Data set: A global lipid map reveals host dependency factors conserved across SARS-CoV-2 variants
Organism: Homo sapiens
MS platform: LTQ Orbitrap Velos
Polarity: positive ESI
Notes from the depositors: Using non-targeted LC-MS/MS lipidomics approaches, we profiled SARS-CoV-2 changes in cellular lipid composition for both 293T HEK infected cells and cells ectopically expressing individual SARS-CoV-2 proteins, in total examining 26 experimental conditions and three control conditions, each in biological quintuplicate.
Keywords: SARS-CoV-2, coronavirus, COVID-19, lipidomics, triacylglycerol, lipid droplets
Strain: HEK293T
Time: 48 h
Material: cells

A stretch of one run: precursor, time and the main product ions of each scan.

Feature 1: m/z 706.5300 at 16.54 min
Mass | intensity
184.0736 | 999
185.0772 | 270
186.0780 | 120

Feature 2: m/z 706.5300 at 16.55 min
Mass | intensity
184.0057 | 999
184.9961 | 248
186.0074 | 130

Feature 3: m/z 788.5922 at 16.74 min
Mass | intensity
100.9003 | 47
135.0129 | 58
158.0003 | 60
184.0734 | 999
185.0760 | 108
186.0813 | 56
196.0561 | 50
264.8680 | 57
267.9128 | 69
279.9263 | 60
339.9449 | 52
349.8328 | 56
405.8907 | 52
418.3884 | 63
454.8358 | 63
549.9497 | 64
639.2253 | 63

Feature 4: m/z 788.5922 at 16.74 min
Mass | intensity
184.1126 | 368
199.1154 | 68
451.3203 | 39
476.5698 | 70
518.4792 | 75
577.5054 | 42
589.6246 | 185
601.7607 | 60
602.6569 | 96
603.6986 | 690
610.6450 | 70
647.6697 | 327
665.7162 | 43
690.6358 | 45
701.7378 | 79
718.3044 | 47
728.6835 | 458
729.7474 | 451
730.6335 | 999
756.5353 | 49
770.7068 | 107
771.6046 | 207

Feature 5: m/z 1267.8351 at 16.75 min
Mass | intensity
341.0873 | 66
649.2780 | 131
739.4842 | 122
752.5573 | 184
753.6694 | 165
813.6740 | 68
827.9180 | 162
862.9465 | 185
875.6667 | 51
905.6031 | 93
913.7407 | 150
985.2765 | 505
1041.6235 | 999
1056.6525 | 62
1097.5251 | 237
1153.8643 | 186
1154.7228 | 155
1179.0192 | 85
1185.6619 | 70
1208.6666 | 160
1238.8607 | 52
1250.0734 | 380

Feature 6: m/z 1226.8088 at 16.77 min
Mass | intensity
875.6642 | 32
931.5758 | 93
985.6072 | 92
1041.0775 | 204
1041.6836 | 332
1096.6873 | 174
1097.6067 | 850
1153.0256 | 669
1153.7355 | 999
1154.5725 | 40

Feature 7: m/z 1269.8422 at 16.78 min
Mass | intensity
462.2682 | 212
607.4575 | 228
693.5065 | 209
753.3253 | 203
819.4059 | 333
905.6041 | 217
929.6570 | 210
931.9750 | 442
985.4343 | 518
986.5582 | 763
987.9345 | 219
1040.5660 | 420
1041.9550 | 233
1042.6503 | 999
1043.7223 | 437
1072.4315 | 229
1098.6586 | 510
1152.9583 | 490
1154.6392 | 628
1187.9132 | 217
1209.9583 | 666
1251.5424 | 393

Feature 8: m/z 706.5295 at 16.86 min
Mass | intensity
184.0737 | 999
185.0773 | 243
186.0780 | 110

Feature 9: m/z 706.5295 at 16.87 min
Mass | intensity
184.0150 | 999
185.0321 | 285
186.0576 | 135
688.6351 | 56

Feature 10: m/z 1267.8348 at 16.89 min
Mass | intensity
358.3113 | 135
435.2195 | 163
599.0652 | 90
635.2770 | 387
667.7300 | 213
757.0206 | 827
788.6794 | 37
879.4507 | 257
985.5130 | 105
1040.5204 | 492
1041.3599 | 136
1093.7423 | 218
1097.9238 | 131
1099.5724 | 118
1153.7109 | 107
1237.5924 | 999
1249.2708 | 177
1249.9282 | 431

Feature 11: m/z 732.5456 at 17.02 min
Mass | intensity
184.0422 | 999
185.0767 | 270
186.0630 | 108

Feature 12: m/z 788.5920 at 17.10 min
Mass | intensity
184.0342 | 221
313.2906 | 33
367.4431 | 46
368.3111 | 40
448.3819 | 59
450.4652 | 41
497.4874 | 39
505.1653 | 34
531.5117 | 41
577.7155 | 34
589.6555 | 38
603.5332 | 500
604.2579 | 69
647.6266 | 931
661.4288 | 33
728.8095 | 122
729.6685 | 110
730.5970 | 999
744.2590 | 59
745.5711 | 57
769.7222 | 38
771.6683 | 90

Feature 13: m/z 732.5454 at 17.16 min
Mass | intensity
184.0072 | 999
185.0326 | 277
186.0585 | 123
732.5390 | 33

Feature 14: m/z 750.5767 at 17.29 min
Mass | intensity
184.1125 | 182
185.0737 | 40
264.2475 | 32
267.3054 | 37
392.3732 | 35
425.4106 | 57
437.4904 | 51
479.3595 | 47
496.4177 | 80
511.3845 | 73
561.8455 | 59
565.7670 | 150
568.4267 | 30
578.6990 | 30
588.3001 | 42
609.4861 | 999
622.9919 | 48
664.5572 | 68
690.4071 | 58
691.4713 | 167
692.5659 | 927
732.5989 | 103

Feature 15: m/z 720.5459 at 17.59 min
Mass | intensity
184.0736 | 999
185.0772 | 247
186.0780 | 106
720.5442 | 123

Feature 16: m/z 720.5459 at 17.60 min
Mass | intensity
184.0542 | 999
185.0386 | 259
186.0617 | 108
596.5809 | 40
702.6273 | 30

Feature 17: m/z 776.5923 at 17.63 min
Mass | intensity
184.0706 | 188
577.5139 | 999
578.2897 | 34
591.5562 | 271
593.5737 | 34
635.5874 | 100
717.4299 | 127
718.5743 | 200
733.5295 | 35

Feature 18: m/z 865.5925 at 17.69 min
Mass | intensity
288.3461 | 60
526.0907 | 30
527.5096 | 61
577.4707 | 49
602.8292 | 50
605.6724 | 71
678.6939 | 142
679.7922 | 83
680.6716 | 999
693.6396 | 77
740.6068 | 50
752.9329 | 33
764.2972 | 89
767.6487 | 69
777.5495 | 103
780.5422 | 188
806.4465 | 75
807.5773 | 66
826.5668 | 50
847.8185 | 58
848.5342 | 41

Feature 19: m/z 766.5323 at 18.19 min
Mass | intensity
95.0856 | 55
121.1012 | 40
135.1173 | 36
146.9821 | 999
184.0737 | 987
339.2902 | 60
340.2935 | 84
341.2961 | 42
439.2249 | 35
561.4883 | 435
583.4705 | 721
625.5110 | 178
707.4634 | 186
766.5403 | 69

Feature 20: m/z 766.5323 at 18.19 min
Mass | intensity
184.0009 | 63
583.4938 | 219
623.5209 | 78
624.6245 | 228
625.5347 | 844
707.4420 | 999
749.4819 | 42

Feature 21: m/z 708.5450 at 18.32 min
Mass | intensity
184.0736 | 999
185.0771 | 268
186.0779 | 115

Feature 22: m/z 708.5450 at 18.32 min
Mass | intensity
184.0243 | 999
185.0520 | 297
186.0205 | 124

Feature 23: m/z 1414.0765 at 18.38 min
Mass | intensity
706.5524 | 596
707.5790 | 999
708.5509 | 522
720.6516 | 95
721.5925 | 137
722.5729 | 91
890.7179 | 60
891.6871 | 30
1355.1816 | 63

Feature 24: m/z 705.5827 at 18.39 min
Mass | intensity
184.0739 | 999
185.0776 | 307
186.0776 | 116

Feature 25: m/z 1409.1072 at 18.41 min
Mass | intensity
703.5861 | 726
704.5269 | 33
706.5632 | 933
717.7263 | 48
720.6224 | 91
888.0298 | 48
889.0502 | 197
889.6996 | 999

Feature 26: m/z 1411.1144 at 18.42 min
Mass | intensity
686.5432 | 51
703.7249 | 455
704.5936 | 457
705.5587 | 359
706.5521 | 503
707.5352 | 962
708.5363 | 442
718.7454 | 76
720.6904 | 57
721.6084 | 72
722.7010 | 77
831.4794 | 39
888.9777 | 129
889.7153 | 682
890.6155 | 999
891.5878 | 892
1352.1488 | 31

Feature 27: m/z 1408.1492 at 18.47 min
Mass | intensity
703.5684 | 649
704.5807 | 999
705.5890 | 446
886.5188 | 350
887.6632 | 863
888.7194 | 514

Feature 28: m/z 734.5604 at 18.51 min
Mass | intensity
184.0693 | 999
185.0493 | 236
186.0462 | 105

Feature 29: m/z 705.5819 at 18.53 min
Mass | intensity
184.0735 | 999
185.0771 | 277
186.0780 | 120

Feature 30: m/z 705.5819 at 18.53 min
Mass | intensity
184.0735 | 999
185.1035 | 310
186.0690 | 136
687.7214 | 148

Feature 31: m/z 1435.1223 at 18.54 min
Mass | intensity
703.4906 | 564
732.5159 | 760
746.5325 | 77
914.2777 | 35
915.5459 | 999

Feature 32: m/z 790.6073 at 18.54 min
Mass | intensity
184.0270 | 999
262.2917 | 120
506.5342 | 35
524.4988 | 89
591.6492 | 198
603.6097 | 66
604.6115 | 116
605.6086 | 661
610.6379 | 223
628.6996 | 82
649.5707 | 955
730.5040 | 36
731.7574 | 60
732.6566 | 641
747.4911 | 39

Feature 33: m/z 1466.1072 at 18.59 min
Mass | intensity
731.7001 | 39
732.6567 | 731
733.6073 | 999
734.5839 | 561
746.5763 | 103
747.6126 | 164
748.6970 | 73
916.7083 | 58
917.7134 | 43
1407.1204 | 53

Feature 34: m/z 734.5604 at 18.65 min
Mass | intensity
184.0733 | 999
185.0948 | 275
186.0906 | 132

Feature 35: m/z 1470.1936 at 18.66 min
Mass | intensity
732.5574 | 802
738.5929 | 612
746.5552 | 83
914.1913 | 37
915.5758 | 999

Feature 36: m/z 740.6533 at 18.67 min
Mass | intensity
184.0366 | 999
185.0262 | 257
186.0316 | 100
599.4951 | 109
722.7174 | 157

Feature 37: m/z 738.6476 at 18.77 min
Mass | intensity
184.0163 | 999
185.0223 | 154
721.7402 | 146

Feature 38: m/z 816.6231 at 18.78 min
Mass | intensity
184.1267 | 33
605.7234 | 38
617.5386 | 39
629.5788 | 36
630.8999 | 100
631.6727 | 419
675.5964 | 291
757.6666 | 95
758.5682 | 999
799.7668 | 47

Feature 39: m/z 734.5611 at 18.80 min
Mass | intensity
184.0546 | 999
185.0725 | 268
186.0443 | 115

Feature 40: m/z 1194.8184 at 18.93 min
Mass | intensity
563.2932 | 210
619.3737 | 294
675.4343 | 449
728.0640 | 111
729.2376 | 677
731.4799 | 632
783.2020 | 63
784.7158 | 536
785.4425 | 510
787.5972 | 134
839.3439 | 81
841.0364 | 999
842.1874 | 48
843.5668 | 104
896.8409 | 511
897.9344 | 32
899.6965 | 117
953.2951 | 100

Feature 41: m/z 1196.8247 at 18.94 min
Mass | intensity
219.1746 | 612
220.1780 | 313
415.1750 | 136
563.2289 | 698
564.2313 | 999
565.2342 | 503
619.2907 | 381
620.2941 | 611
621.2979 | 382
675.3547 | 326
676.3571 | 662
677.3606 | 452
730.2953 | 161
731.4181 | 294
732.4195 | 762
733.4224 | 564
788.4818 | 277
789.4837 | 225
844.5457 | 182
845.5483 | 258
900.6050 | 176
901.6091 | 302

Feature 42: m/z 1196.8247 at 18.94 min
Mass | intensity
564.2993 | 186
619.3748 | 209
620.3666 | 256
675.4584 | 318
676.4708 | 460
729.3929 | 581
730.3873 | 567
731.4530 | 651
732.5340 | 643
733.5137 | 271
784.8863 | 334
785.7448 | 906
786.6581 | 785
787.5685 | 322
840.0181 | 219
841.2678 | 776
842.3708 | 999
843.4299 | 427
896.9755 | 207
897.6769 | 274
898.4459 | 454
899.5339 | 241

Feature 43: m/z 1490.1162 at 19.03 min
Mass | intensity
732.5524 | 999
733.5823 | 704
746.6454 | 129
747.5948 | 91
757.8937 | 72
758.6352 | 848
759.5959 | 801
772.5779 | 107
773.5700 | 169
915.8660 | 56
916.7334 | 35
941.8494 | 46
942.7185 | 45
1432.0558 | 61

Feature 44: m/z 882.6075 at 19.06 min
Mass | intensity
307.1221 | 174
308.0208 | 285
355.2614 | 189
476.3398 | 222
478.3912 | 999
504.3905 | 325
575.6451 | 378
600.2563 | 324
605.7723 | 78
626.3758 | 89
668.5947 | 232
682.5842 | 247
693.5288 | 187
698.4423 | 208
742.6279 | 223
762.6296 | 238
763.3013 | 188
780.7304 | 254
795.6991 | 931
822.4261 | 535
823.5671 | 558
836.5027 | 112

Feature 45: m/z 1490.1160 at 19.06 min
Mass | intensity
732.5737 | 959
746.6542 | 171
758.5735 | 999
772.6626 | 135
915.7506 | 46
941.8271 | 58
1431.1024 | 63

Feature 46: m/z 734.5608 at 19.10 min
Mass | intensity
184.0728 | 999
185.0443 | 291
186.0276 | 113

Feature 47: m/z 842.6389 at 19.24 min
Mass | intensity
184.0629 | 30
655.7518 | 30
657.6402 | 175
701.6662 | 81
783.9981 | 150
784.6528 | 999

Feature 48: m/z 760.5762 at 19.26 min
Mass | intensity
184.0222 | 999
185.0548 | 238
186.0209 | 101

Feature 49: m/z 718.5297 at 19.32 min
Mass | intensity
575.5707 | 107
576.6091 | 143
577.5615 | 999
578.1643 | 49

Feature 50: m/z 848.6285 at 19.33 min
Mass | intensity
563.6777 | 61
564.4417 | 99
565.5589 | 61
566.3625 | 97
605.8625 | 83
663.7879 | 38
665.5971 | 101
681.5486 | 47
747.5933 | 111
750.5891 | 31
780.7479 | 170
789.8035 | 156
790.6954 | 999

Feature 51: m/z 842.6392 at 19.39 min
Mass | intensity
119.0859 | 81
146.9822 | 438
159.9499 | 53
159.9624 | 50
184.0740 | 604
203.1799 | 81
240.7441 | 51
261.1953 | 71
352.6835 | 47
388.2175 | 45
415.3257 | 81
444.5292 | 81
449.4658 | 55
556.1727 | 53
578.3849 | 59
637.5194 | 191
657.5796 | 80
659.5015 | 999
692.2264 | 49
701.9393 | 48
760.4848 | 383
783.5037 | 104

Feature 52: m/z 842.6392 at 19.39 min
Mass | intensity
464.4479 | 36
655.6982 | 30
656.7263 | 52
657.7164 | 203
659.6500 | 107
701.5811 | 356
741.6331 | 35
760.5875 | 168
782.6674 | 151
783.5295 | 878
784.6291 | 999

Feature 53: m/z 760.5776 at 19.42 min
Mass | intensity
184.0738 | 999
185.0774 | 232
186.0781 | 89

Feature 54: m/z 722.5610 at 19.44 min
Mass | intensity
184.0737 | 999
185.0774 | 265
186.0781 | 120
722.5574 | 41

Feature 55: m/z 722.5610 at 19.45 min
Mass | intensity
184.0387 | 999
185.0653 | 308
186.0583 | 119
598.6802 | 97
705.3810 | 48

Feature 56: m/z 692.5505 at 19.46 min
Mass | intensity
184.0736 | 999
185.0772 | 270
186.0780 | 119
692.5535 | 89

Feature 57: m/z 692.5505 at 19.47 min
Mass | intensity
184.0425 | 999
185.0528 | 292
186.0700 | 119
451.3498 | 46

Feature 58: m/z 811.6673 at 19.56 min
Mass | intensity
184.0522 | 185
185.0987 | 74
186.1335 | 58
208.0366 | 125
463.3198 | 43
528.3161 | 50
529.3157 | 79
671.7204 | 35
714.7297 | 201
724.6051 | 31
725.5543 | 91
752.6269 | 92
753.6638 | 999
768.5656 | 75
769.6096 | 53
793.9276 | 35
794.5896 | 68
811.6680 | 365

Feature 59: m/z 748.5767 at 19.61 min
Mass | intensity
184.0161 | 999
185.0265 | 261
186.0220 | 117

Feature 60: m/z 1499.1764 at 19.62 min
Mass | intensity
746.6317 | 999
747.6757 | 45
752.7735 | 110
753.6978 | 954
760.6154 | 155
767.6889 | 140
929.6157 | 76
936.7512 | 56
1440.0996 | 63

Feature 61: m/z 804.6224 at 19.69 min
Mass | intensity
95.0859 | 56
107.0853 | 31
184.0738 | 999
185.0774 | 31
197.2010 | 32
324.0185 | 40
605.5552 | 169
619.5696 | 90
663.5320 | 111

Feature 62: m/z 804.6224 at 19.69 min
Mass | intensity
184.0965 | 66
605.5825 | 999
619.5874 | 427
663.6082 | 320
746.5923 | 685

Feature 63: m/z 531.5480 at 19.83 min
Mass | intensity
105.0006 | 71
259.3127 | 121
271.3133 | 999
289.3231 | 205
